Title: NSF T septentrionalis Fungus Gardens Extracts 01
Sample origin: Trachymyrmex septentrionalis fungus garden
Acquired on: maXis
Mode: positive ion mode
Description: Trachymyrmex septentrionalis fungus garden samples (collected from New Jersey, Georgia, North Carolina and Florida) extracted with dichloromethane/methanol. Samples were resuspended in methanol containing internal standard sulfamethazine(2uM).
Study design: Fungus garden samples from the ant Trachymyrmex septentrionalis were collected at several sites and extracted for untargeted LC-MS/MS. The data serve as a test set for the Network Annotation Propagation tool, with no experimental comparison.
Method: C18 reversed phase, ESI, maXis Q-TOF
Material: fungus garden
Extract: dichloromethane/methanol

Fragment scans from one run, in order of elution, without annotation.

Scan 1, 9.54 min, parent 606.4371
322.1652 100
606.4319 56
276.1587 43
323.1616 23
434.2860 22
305.1581 16
379.3404 16
559.4536 16
388.2898 13
277.1587 12
173.1357 10
304.1580 8
263.1285 8
207.0983 8
568.4355 8
217.1236 8
603.4166 8
187.1433 8

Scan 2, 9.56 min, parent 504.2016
251.0487 100
191.1421 31
504.1976 20
448.1328 20
356.1117 20
377.1840 18
392.0790 15
252.0468 13
281.1437 11
457.2721 10
339.2294 10
416.2939 9
299.2010 9
330.0975 9
481.2343 9
253.0505 9
181.1208 8
501.3799 8

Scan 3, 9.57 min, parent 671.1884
504.2026 100
505.2043 36
506.2038 17
575.5017 10
356.1152 8
330.0999 5
191.1439 4
399.2690 4
357.1125 4
448.1380 4

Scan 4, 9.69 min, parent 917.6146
471.2363 100
527.3019 92
415.1736 80
581.2425 37
750.5456 30
472.2373 27
563.2269 24
528.3048 22
416.1779 22
731.4208 21
619.2894 20
675.3519 16
564.2252 11
637.2993 10
732.4202 9
583.3623 9
676.3552 8
751.5592 8

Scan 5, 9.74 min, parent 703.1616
536.1743 100
355.0707 47
537.1764 45
559.4713 24
538.1664 23
191.1436 17
359.0198 13
360.0275 13
505.2006 13
504.2076 13
286.0147 12
564.4929 10
701.5116 9
299.0619 9
197.1318 9
300.0565 8
321.2462 8
701.5718 8

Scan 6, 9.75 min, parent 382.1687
199.9651 100
201.9637 21
297.2946 16
200.9653 14
166.9863 12
380.1794 10
197.1364 10
201.0047 9
195.0663 9
265.1844 9
216.1291 9
207.1048 9
231.2178 8
284.2925 7
223.1389 7
301.1857 7
235.1832 7
299.1143 7

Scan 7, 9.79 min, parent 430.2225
430.2204 100
167.9994 14
315.1177 12
176.1117 10
257.1901 9
177.1658 9
368.3764 9
367.9648 8
232.1353 8
183.1775 8
169.9939 8
247.0090 7
329.1689 7
263.2358 7
347.1251 7
372.1399 7
343.3386 7
175.1322 6

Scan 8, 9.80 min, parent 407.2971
221.1008 100
187.1117 31
407.2974 21
188.1171 17
277.1602 15
278.1695 10
333.2357 10
241.1975 9
222.1034 8
189.1271 8
206.0812 7
257.1903 7
389.2854 6
173.0940 5
209.0841 5
239.2003 5
323.3070 5
405.3340 5

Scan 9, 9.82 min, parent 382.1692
199.9660 100
200.9687 28
201.9590 19
200.0296 6
284.2939 4
285.2981 4
252.8767 4
168.9798 4
254.1670 3
299.2448 3
285.2618 3

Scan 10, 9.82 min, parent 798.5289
585.4882 100
586.4947 46
599.5010 26
184.0732 21
587.4908 18
337.2798 7
597.4914 7
346.0997 7
585.5518 6
231.2127 6
598.4915 5
226.1051 5
222.0071 5
325.2596 5
440.1927 5
381.3179 5
311.1099 4
695.4780 4

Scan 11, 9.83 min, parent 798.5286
585.4864 100
586.4908 40
599.5049 26
184.0727 17
587.4985 14
600.5100 10
207.9956 9
263.2392 9
795.5323 8
229.1448 6
245.2320 6
337.2691 5
211.1273 5
598.5004 5
277.1901 5
416.2915 5
337.1603 5
409.2621 5

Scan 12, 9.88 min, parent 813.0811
599.5018 100
600.5096 49
597.4879 39
621.4202 37
563.3727 37
679.4583 36
185.0764 23
447.2963 22
233.1728 20
735.4954 20
506.3375 19
601.5151 18
603.5451 17
425.3026 17
465.3515 17
598.4854 16
644.5382 15
389.2438 15

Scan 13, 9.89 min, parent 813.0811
599.5005 100
233.1740 38
600.5015 35
563.3726 34
679.4577 30
597.4940 29
601.5171 24
505.3409 16
205.1544 15
380.1735 15
466.3544 14
389.2526 13
291.2130 13
371.2376 12
448.2952 12
737.5047 12
302.1988 11
447.2898 11

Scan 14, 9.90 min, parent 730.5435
589.5149 100
276.2673 62
590.5234 39
253.2509 18
263.2409 18
184.0792 17
277.2712 17
586.4979 17
336.3368 16
549.5128 13
503.5011 11
531.4973 11
272.2578 10
502.4945 10
191.1475 10
728.5010 10
585.4910 9
208.2026 9

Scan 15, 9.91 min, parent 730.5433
589.5239 100
590.5187 32
276.2717 29
184.0742 13
591.5439 13
520.5079 11
502.5094 11
259.2437 10
272.2575 10
530.4736 10
368.3329 10
337.2814 9
587.4999 7
247.2430 7
339.2880 7
521.5312 7
728.4970 7
727.4769 7

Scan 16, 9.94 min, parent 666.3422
351.2667 100
666.3459 32
356.1099 19
352.2728 12
611.2804 8
387.2341 7
247.2003 7
495.2626 6
261.2231 6
354.2710 6
565.4072 6
299.2568 5
337.0502 5
663.4733 5
276.2258 5
300.0464 4
346.1185 4
251.2098 4

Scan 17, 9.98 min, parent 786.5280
573.4862 100
574.4908 37
184.0743 26
575.4974 9
263.2390 3

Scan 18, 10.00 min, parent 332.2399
332.2404 100
198.1497 4
270.1136 3
273.1623 3
252.1368 2
211.1195 2
256.2113 2

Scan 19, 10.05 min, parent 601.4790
601.4772 100
321.2400 32
318.2052 21
459.3576 20
265.1398 18
470.9932 16
597.3458 15
349.1269 14
386.3578 13
383.0268 13
314.1989 12
307.1272 12
208.1638 12
395.3204 12
237.2218 12
202.1581 12
599.4652 12
351.2008 11

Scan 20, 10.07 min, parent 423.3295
423.3327 100
237.1281 44
223.1135 40
335.2497 29
293.1870 23
181.0641 20
224.1195 14
406.3272 12
338.3064 10
349.2575 9
299.2424 8
187.1521 8
420.3547 8
167.0502 8
195.0837 8
384.1277 8
336.2342 7
353.2627 7

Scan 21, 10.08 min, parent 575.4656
575.4625 100
251.0471 19
320.2336 12
573.4218 11
324.2884 10
319.2205 8
279.2203 6
393.2707 6
423.2452 6
319.2434 6
573.4874 6
237.1226 5
264.2642 5
275.2336 5
435.2696 5
312.3276 5
268.0806 5
518.3395 5

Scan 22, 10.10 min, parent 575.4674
575.4656 100
251.0453 37
319.2288 36
320.2319 26
263.2326 24
390.3020 23
559.3439 21
282.2542 18
436.2757 18
435.2561 18
277.2232 17
417.4289 17
350.3153 16
529.3697 16
572.4234 15
573.4102 15
573.4976 15
317.2188 15

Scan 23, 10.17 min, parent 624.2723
624.2721 100
568.2108 62
361.1368 28
569.2201 23
622.0275 21
512.1464 13
380.0461 10
221.2190 9
417.2108 9
305.0748 8
345.1595 8
570.2068 7
595.4357 7
322.1546 6
362.1358 6
456.0904 6
621.4285 6
339.3141 6

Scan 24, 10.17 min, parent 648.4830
286.1416 100
646.2513 97
304.1553 68
257.2283 52
406.2236 33
350.1608 27
303.2339 22
407.2243 22
322.1629 21
462.2799 19
190.1244 17
645.5208 17
490.3710 16
503.0706 16
332.1506 16
378.2312 16
388.2802 15
244.1319 15

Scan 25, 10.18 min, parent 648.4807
646.2611 100
378.2312 82
286.1492 54
245.1167 42
276.1572 37
536.3503 33
304.1566 31
246.1247 31
257.2284 30
287.1424 30
303.2361 29
417.2959 26
279.2349 26
322.1638 25
194.1319 24
226.1165 23
236.1406 23
518.3445 22

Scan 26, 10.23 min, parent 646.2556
646.2555 100
286.1414 14
304.1523 8
322.1649 6
434.2855 6
309.2053 5
378.2254 4
462.2863 4
643.5367 4
406.2289 4
360.2188 3
215.0498 3
227.1805 3
249.1076 3
193.0490 3
644.4643 3
519.2793 3
339.2909 3

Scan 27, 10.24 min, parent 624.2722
624.2735 100
568.2090 61
512.1480 22
417.1991 20
361.1367 15
569.2170 10
257.2278 7
305.0762 7
513.1500 5
570.2100 5
379.1421 5
303.2304 4
418.1136 4
455.2485 4
622.0349 4
418.2043 4
571.2134 4
362.1510 4

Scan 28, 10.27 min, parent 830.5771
830.5757 100
599.5044 31
236.0287 28
828.5591 22
295.1125 17
621.4951 17
705.4813 12
199.1180 11
658.4201 11
233.1138 10
293.1013 10
575.5119 10
770.5640 9
772.5620 8
217.1017 8
353.1833 8
768.5462 8
693.5244 8

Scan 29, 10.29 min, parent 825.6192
334.1639 100
352.1766 42
332.1452 31
823.5721 26
335.1642 26
599.5029 25
306.1717 21
353.1710 15
350.1611 15
263.2322 12
333.1497 11
288.1615 11
316.1551 11
467.3778 11
295.1204 10
394.1123 9
307.1827 8
761.5098 8

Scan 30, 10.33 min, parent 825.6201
352.1721 100
334.1673 96
529.3663 91
323.1997 80
473.3074 67
510.2738 59
530.3692 56
755.4984 48
335.1696 40
474.3070 39
509.2727 29
353.1763 28
306.1677 27
399.2289 23
623.3939 23
567.3384 23
343.1668 23
288.1639 22

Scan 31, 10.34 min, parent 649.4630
649.4622 100
647.4488 34
589.4435 24
213.0749 23
535.3179 13
537.3456 12
423.1947 9
590.4429 8
214.0765 8
589.5095 7
536.3331 7
478.3194 7
304.1555 5
322.2782 5
250.1444 5
365.1938 5
477.3209 5
363.3602 4

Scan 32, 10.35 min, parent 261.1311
261.1315 100
218.1743 18
221.1769 9

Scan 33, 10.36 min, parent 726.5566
250.1441 100
294.1380 29
425.2681 20
382.2181 18
560.2563 16
228.0847 16
554.4254 15
222.1176 13
251.1543 13
210.0779 12
350.2050 11
239.1276 10
294.2068 10
378.3232 10
424.2606 10
589.5235 10
496.2825 9
293.1694 9

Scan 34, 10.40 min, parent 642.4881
211.0602 100
212.0653 56
193.0474 20
185.0864 15
391.2745 14
364.2187 13
337.2940 12
456.4634 12
588.0409 11
175.0126 11
394.3586 11
337.2730 11
231.0880 11
247.1339 11
505.3311 11
213.0713 10
282.3117 10
362.3383 10

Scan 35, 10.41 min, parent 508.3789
477.3598 100
508.3741 71
478.3639 31
476.3524 30
230.1199 13
384.2465 9
438.3105 9
288.1582 9
439.3080 8
490.3677 8
422.3030 8
467.3344 7
479.3698 7
505.3719 6
318.7878 5
366.2790 5
420.3194 5
217.8015 5

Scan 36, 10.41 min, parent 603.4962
603.4988 100
601.3363 34
322.2808 21
189.1260 19
213.0086 19
277.2085 17
187.0538 17
373.1634 17
557.3528 16
175.1071 16
549.5504 16
257.2177 15
352.0878 15
169.0111 15
288.2438 15
601.3796 15
306.2277 15
280.2788 15

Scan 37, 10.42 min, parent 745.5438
745.5405 100
600.5052 87
601.5106 66
251.0915 53
742.5245 24
308.1494 22
684.5123 21
602.5100 16
632.4173 13
685.5239 13
743.5281 12
603.5130 11
337.2705 11
599.5042 10
306.2770 9
307.2826 8
633.4114 8
263.2318 8

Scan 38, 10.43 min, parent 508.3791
477.3593 100
508.3755 95
478.3568 62
476.3552 42
230.1182 33
490.3741 21
271.2750 17
274.1419 16
358.2409 15
313.0674 14
202.9694 14
426.2770 12
458.3495 12
473.4518 12
365.8005 12
394.3174 12
438.3158 11
193.1956 10

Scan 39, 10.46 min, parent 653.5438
262.1075 100
264.1218 85
280.1148 39
265.1307 32
544.3589 30
236.1282 29
282.1342 28
190.1240 25
220.0969 21
218.1169 17
432.2395 16
192.1381 13
216.1028 13
353.2600 12
207.1068 12
206.1166 11
263.1047 10
291.0040 10

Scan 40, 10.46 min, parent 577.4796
577.4807 100
327.0725 65
321.2410 51
282.2769 27
453.2245 25
243.2044 19
191.1150 18
217.1218 18
187.1158 18
229.1583 17
574.4821 17
364.1719 17
575.4227 17
304.0885 15
205.1521 14
558.4722 12
276.2692 12
278.2152 12

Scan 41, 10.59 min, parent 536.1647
299.0608 100
281.0522 40
344.9762 35
300.0637 26
282.2818 18
282.0517 16
326.9638 16
415.0338 14
283.2843 14
359.0266 12
301.0570 12
345.9750 10
223.0628 9
341.0184 9
416.0345 6
283.0441 6
225.0421 5
433.0518 5

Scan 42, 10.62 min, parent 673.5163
337.2321 100
177.0887 58
193.1214 50
265.1750 47
178.0897 23
575.5134 19
670.4851 16
426.3268 15
293.2195 15
249.1441 14
235.2123 13
279.0228 13
673.5233 13
613.4925 12
194.1238 12
370.1618 12
499.3853 12
359.1000 12

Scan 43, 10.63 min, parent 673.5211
177.0886 100
337.2354 55
575.5109 42
265.1789 37
576.5066 28
193.1253 15
670.5025 14
338.2386 14
227.0895 11
178.1007 11
671.5228 10
408.2393 9
194.1232 9
399.1901 9
353.1691 8
417.3578 8
280.2330 8
284.1664 7

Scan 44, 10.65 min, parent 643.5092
193.1217 100
337.2329 75
177.0892 53
497.3774 28
498.3792 15
497.4113 13
318.0991 11
392.2185 11
263.1948 10
307.1496 10
205.1046 10
287.1378 10
306.1348 10
191.1447 9
354.2683 9
209.1534 9
268.1908 9
194.1219 8

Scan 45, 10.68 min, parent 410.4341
410.4327 100
340.3538 44
284.2908 38
224.1043 16
280.0940 15
244.1821 15
206.0989 14
341.3196 14
352.1524 14
324.1686 12
408.3499 12
303.2671 11
337.2997 11
327.3404 9
268.2379 9
224.1397 8
341.3505 8

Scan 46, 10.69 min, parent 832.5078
832.5124 100
599.5123 12
575.4976 11
209.1888 8
565.2449 8
337.2680 8
301.0689 7
357.0630 7
548.3967 7
236.0331 7
576.2579 6
217.1142 6
367.2592 6
638.9737 6
578.2673 6
605.5328 6
530.3124 5
553.3922 5

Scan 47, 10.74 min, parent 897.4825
619.2952 100
563.2343 75
675.3516 49
564.2241 45
415.1756 28
676.3601 26
620.2941 20
434.2039 14
731.2902 11
416.1839 11
205.1187 11
422.3158 11
520.2738 10
473.1526 10
622.3298 10
257.1481 10
600.5052 10
711.2801 9

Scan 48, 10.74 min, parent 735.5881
391.2573 100
735.5836 62
392.2641 44
521.3964 42
651.5166 25
623.4775 20
732.4193 20
467.2313 19
463.2909 16
599.5179 16
228.1414 16
732.5286 14
679.4484 13
733.4227 13
237.1226 13
267.2409 13
313.1034 13
531.3658 13

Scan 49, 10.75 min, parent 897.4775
563.2289 100
619.2941 84
675.3504 62
620.2814 27
676.3551 26
564.2342 23
415.1671 20
711.2852 20
416.1787 13
527.2935 12
472.2368 11
213.0899 11
261.1699 10
569.3122 8
219.1756 8
677.3783 8
297.1105 8
233.1741 7

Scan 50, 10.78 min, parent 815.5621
601.5198 100
602.5203 69
236.0295 40
237.0352 25
598.4944 18
601.4171 7
576.4986 6
263.2483 6
273.2051 6
434.2376 6
603.5778 6
217.1010 6
575.4952 5
795.6245 5
218.0228 5
577.6067 5
265.2523 5
552.3158 5

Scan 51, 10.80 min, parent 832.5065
832.5132 100
236.0290 27
575.5050 11
325.9940 7
325.3141 7
245.0856 7
359.0257 6
305.2466 6
830.1085 6
707.5145 5
415.2107 5
685.3839 5
564.4214 5
576.5029 5
378.3453 5
577.2545 5
263.2351 4
721.5004 4

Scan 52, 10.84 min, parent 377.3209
375.2912 100
374.2868 27
252.1912 22
225.1700 16
183.1167 14
213.1775 12
269.2349 12
317.1209 11
211.1459 10
195.1133 9
223.1445 9
293.0446 8
224.1571 8
280.1878 8
251.1807 6
239.1777 5
237.1611 4
254.7877 4

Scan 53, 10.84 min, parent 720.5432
720.5468 100
608.4126 50
496.2820 27
577.5087 20
551.3263 19
211.0637 17
718.5024 17
609.4382 16
454.2232 15
391.2673 14
461.2134 14
574.4993 14
451.0079 13
563.4180 13
338.0764 13
324.1570 13
227.1855 12
590.2188 12

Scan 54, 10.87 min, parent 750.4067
709.3793 100
711.3780 42
710.3851 36
712.3798 12

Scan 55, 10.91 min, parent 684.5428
239.0526 100
221.0459 46
240.0568 25
552.3262 22
682.5658 19
259.0763 19
257.0685 19
199.2065 16
439.2042 16
680.4143 14
359.0490 13
198.1559 12
682.0386 12
429.2731 11
400.3219 11
496.2682 11
650.4620 11
682.5219 10

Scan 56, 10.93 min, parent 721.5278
295.1745 100
705.5064 50
277.1626 47
608.4232 33
579.3503 24
296.1799 22
721.5385 19
327.2366 16
185.1525 15
385.1943 14
564.4059 13
387.3528 13
303.2437 13
455.2296 13
548.3760 12
261.1305 12
309.0887 11
453.2216 11

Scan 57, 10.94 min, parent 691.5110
691.5087 100
689.5003 43
575.5063 36
577.3638 23
688.5433 13
453.2282 12
579.3843 11
409.2280 10
565.3371 10
580.4499 9
367.3026 8
576.5001 8
356.1311 8
331.2601 8
197.0804 8
689.5964 7
205.1568 7
342.1723 7

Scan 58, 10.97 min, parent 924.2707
355.0688 100
922.0096 67
429.0896 43
299.0604 42
371.1006 38
359.0271 36
356.0731 30
341.0163 28
223.0637 23
225.0431 17
373.0806 16
430.0935 16
342.0180 15
357.0652 14
372.0996 14
281.0493 11
445.1258 11
360.0286 10

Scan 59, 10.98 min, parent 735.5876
391.2635 100
295.1711 60
599.5012 42
735.5920 42
263.2365 41
733.4559 41
521.3903 40
363.2664 30
497.3000 27
497.2824 25
498.2799 19
407.7366 18
279.1311 17
409.2653 17
179.0530 16
280.0861 16
639.9050 16
207.0258 16

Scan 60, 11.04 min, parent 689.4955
689.4972 100
577.3679 28
241.0667 20
575.5055 19
197.0757 14
195.0665 14
578.3668 11
687.5610 10
579.3582 8
217.1048 8
589.5114 8
199.0974 8
633.4266 8
179.1390 7
565.3483 7
687.5086 7
507.3356 6
224.0688 6
